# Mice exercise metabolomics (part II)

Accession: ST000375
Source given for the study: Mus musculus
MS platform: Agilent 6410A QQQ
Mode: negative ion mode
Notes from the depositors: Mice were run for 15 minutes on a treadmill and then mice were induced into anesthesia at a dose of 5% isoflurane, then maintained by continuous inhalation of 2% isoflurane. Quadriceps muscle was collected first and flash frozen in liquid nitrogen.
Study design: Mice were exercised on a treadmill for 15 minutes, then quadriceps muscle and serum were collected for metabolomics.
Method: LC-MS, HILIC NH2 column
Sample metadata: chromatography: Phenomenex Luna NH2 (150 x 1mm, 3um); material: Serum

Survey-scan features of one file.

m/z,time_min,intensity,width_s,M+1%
422.149,2.39,1.0e3,19,-
390.823,2.39,1.0e3,13,-
124.008,2.39,9.3e2,18,-
122.043,2.39,8.9e2,26,-
968.001,2.39,8.5e2,23,36
211.133,2.40,1.7e3,9,-
845.561,2.40,1.5e3,10,-
199.168,2.40,1.3e3,29,-
727.993,2.40,9.5e2,23,-
386.821,2.42,1.1e3,12,-
249.036,2.42,1.1e3,10,-
404.290,2.42,8.7e2,11,-
352.854,2.42,8.6e2,17,-
1031.972,2.44,9.6e2,16,-
176.046,2.44,8.7e2,10,-
487.381,2.45,2.7e3,8,-
129.092,2.45,1.4e3,35,-
163.063,2.45,8.1e2,13,-
966.997,2.47,3.8e3,23,-
982.993,2.47,3.2e3,20,27
487.375,2.47,1.9e3,7,-
236.180,2.47,1.6e3,6,-
855.976,2.47,1.4e3,16,-
629.493,2.49,1.2e3,24,-
1033.988,2.49,1.0e3,27,-
271.156,2.49,9.8e2,7,-
675.490,2.49,9.4e2,8,-
826.553,2.50,3.6e3,6,63
233.155,2.50,3.3e3,3,-
810.681,2.50,3.1e3,7,59
824.654,2.50,2.8e3,4,-
824.553,2.50,2.7e3,6,65
644.502,2.50,1.3e3,4,-
560.332,2.50,1.2e3,6,-
878.591,2.52,3.2e3,5,53
552.318,2.52,3.1e3,5,-
584.361,2.52,2.4e3,5,32
832.601,2.52,2.2e3,6,-
528.296,2.52,1.7e3,5,-
856.578,2.52,1.5e3,7,50
876.586,2.52,1.4e3,4,-
860.639,2.52,1.4e3,6,-
859.675,2.52,1.2e3,3,-
279.234,2.52,1.0e3,15,-
835.618,2.54,2.4e3,8,-
277.059,2.54,1.6e3,11,-
241.085,2.55,1.5e3,13,-
809.505,2.57,2.4e3,5,-
247.044,2.57,9.4e2,5,-
732.498,2.59,3.5e3,6,36
758.512,2.59,3.0e3,6,-
329.245,2.59,1.6e3,7,-
134.047,2.59,1.3e3,7,-
332.059,2.59,1.1e3,6,-
356.102,2.59,9.5e2,6,-
674.509,2.60,1.5e3,6,57
303.232,2.60,1.3e3,9,-
688.493,2.62,2.5e3,7,39
712.501,2.62,1.5e3,8,57
690.506,2.62,1.3e3,8,39
672.497,2.62,1.1e3,7,-
674.515,2.62,1.0e3,10,-
686.491,2.62,8.5e2,8,-
653.532,2.65,8.8e2,6,-
556.324,2.69,1.3e3,18,50
850.552,2.70,1.1e3,20,-
227.070,2.70,1.1e3,20,-
602.308,2.72,1.7e3,20,29
263.050,2.72,1.4e3,26,-
253.036,2.72,8.0e2,7,-
794.949,2.74,1.0e3,11,-
284.270,2.74,8.9e2,13,-
172.958,2.77,2.5e3,70,-
802.574,2.77,1.3e3,21,-
849.547,2.77,1.1e3,7,-
585.332,2.77,1.0e3,11,-
697.492,2.77,9.4e2,11,-
124.010,2.77,8.1e2,6,-
112.052,2.79,3.6e3,19,-
669.459,2.79,2.3e3,10,48
843.556,2.79,2.2e3,11,77
465.341,2.79,8.4e2,5,-
777.578,2.80,4.1e3,11,60
868.547,2.80,2.0e3,4,78
848.531,2.80,1.5e3,5,-
653.483,2.80,1.3e3,16,-
867.534,2.82,3.8e3,4,-
803.595,2.82,2.2e3,11,-
799.585,2.82,1.7e3,7,-
804.580,2.82,1.6e3,4,-
800.579,2.82,1.3e3,9,-
694.954,2.82,1.1e3,13,-
490.282,2.82,1.0e3,10,-
254.098,2.82,9.2e2,31,-
209.071,2.82,8.8e2,40,-
723.551,2.84,3.7e3,5,-
709.560,2.84,3.3e3,9,38
805.609,2.84,2.9e3,12,48
235.182,2.84,2.4e3,34,-
701.520,2.84,2.3e3,6,60
807.619,2.84,1.7e3,9,-
699.502,2.84,1.7e3,8,-
154.947,2.84,1.6e3,25,-
710.559,2.84,1.3e3,11,-
736.561,2.84,1.2e3,8,-
444.973,2.84,8.6e2,10,-
847.585,2.84,8.0e2,5,-
765.578,2.85,4.0e3,5,-
843.542,2.85,3.0e3,14,-
735.572,2.85,2.5e3,8,-
761.575,2.85,2.4e3,6,-
815.573,2.85,2.1e3,9,-
861.583,2.85,1.7e3,7,72
739.588,2.85,1.5e3,7,-
839.554,2.85,1.2e3,8,-
745.540,2.85,1.2e3,7,-
759.550,2.85,1.2e3,11,-
489.279,2.87,2.9e3,11,-
823.586,2.87,1.8e3,7,-
121.033,2.87,1.4e3,32,-
227.200,2.87,1.4e3,6,-
675.491,2.87,1.2e3,9,58
644.962,2.87,1.1e3,51,-
280.986,2.87,1.1e3,16,-
667.514,2.87,8.6e2,11,-
829.580,2.87,8.3e2,11,77
818.554,2.89,3.6e3,14,-
751.570,2.89,3.2e3,12,-
844.556,2.89,1.7e3,15,-
848.519,2.89,1.2e3,7,-
753.579,2.89,1.1e3,5,-
271.085,2.89,9.1e2,28,-
796.544,2.90,1.8e3,10,-
695.540,2.90,1.3e3,6,70
837.547,2.90,1.3e3,13,-
594.963,2.90,1.2e3,44,-
538.267,2.95,1.7e3,10,-
528.305,2.95,1.6e3,8,34
744.951,2.95,8.3e2,42,-
544.966,2.97,1.4e3,21,-
598.209,2.97,1.4e3,10,-
213.127,2.97,1.1e3,35,-
540.262,2.97,8.3e2,8,-
582.239,2.99,4.1e3,8,34
327.234,2.99,2.8e3,8,26
598.216,2.99,1.1e3,8,-
554.241,2.99,8.3e2,6,-
388.822,2.99,8.2e2,29,-
480.967,2.99,8.1e2,15,-
801.571,3.00,1.8e3,16,-
281.250,3.00,1.4e3,12,-
460.286,3.00,1.0e3,10,-
876.619,3.00,9.6e2,13,-
335.225,3.00,8.0e2,8,-
797.538,3.02,3.8e3,8,-
715.496,3.02,2.9e3,9,69
229.049,3.02,2.5e3,39,-
886.609,3.02,2.1e3,9,51
862.610,3.02,1.9e3,12,69
799.556,3.02,1.8e3,13,65
231.046,3.02,1.2e3,31,-
777.561,3.04,2.8e3,12,-
263.117,3.04,1.7e3,38,-
395.262,3.04,1.3e3,10,32
351.220,3.04,1.1e3,9,-
177.042,3.04,8.2e2,32,-
321.211,3.05,3.2e3,8,-
430.973,3.05,8.8e2,24,-
498.262,3.05,8.8e2,11,-
761.536,3.07,4.0e3,12,-
261.058,3.07,1.6e3,60,-
223.085,3.07,1.1e3,33,-
425.255,3.07,9.3e2,8,-
381.239,3.09,2.5e3,9,-
287.162,3.09,2.2e3,31,-
759.522,3.09,1.4e3,8,-
834.576,3.09,1.3e3,14,-
835.584,3.09,1.2e3,15,-
822.524,3.09,1.2e3,7,-
906.635,3.10,2.6e3,12,57
307.196,3.10,2.4e3,10,-
230.986,3.10,1.6e3,50,-
735.516,3.10,1.3e3,14,58
808.516,3.10,9.6e2,9,-
809.575,3.10,8.6e2,11,-
803.471,3.10,8.1e2,10,-
307.193,3.12,2.5e3,12,-
337.205,3.12,2.1e3,10,27
768.530,3.12,1.5e3,8,-
904.617,3.12,1.2e3,11,57
823.452,3.12,1.2e3,8,-
450.261,3.12,1.0e3,9,-
733.503,3.14,2.8e3,11,47
743.494,3.14,2.6e3,11,45
367.224,3.14,2.4e3,10,22
256.234,3.14,1.5e3,10,-
411.243,3.14,9.9e2,9,-
880.615,3.14,9.2e2,11,-
323.190,3.15,3.0e3,8,17
878.604,3.15,1.8e3,12,52
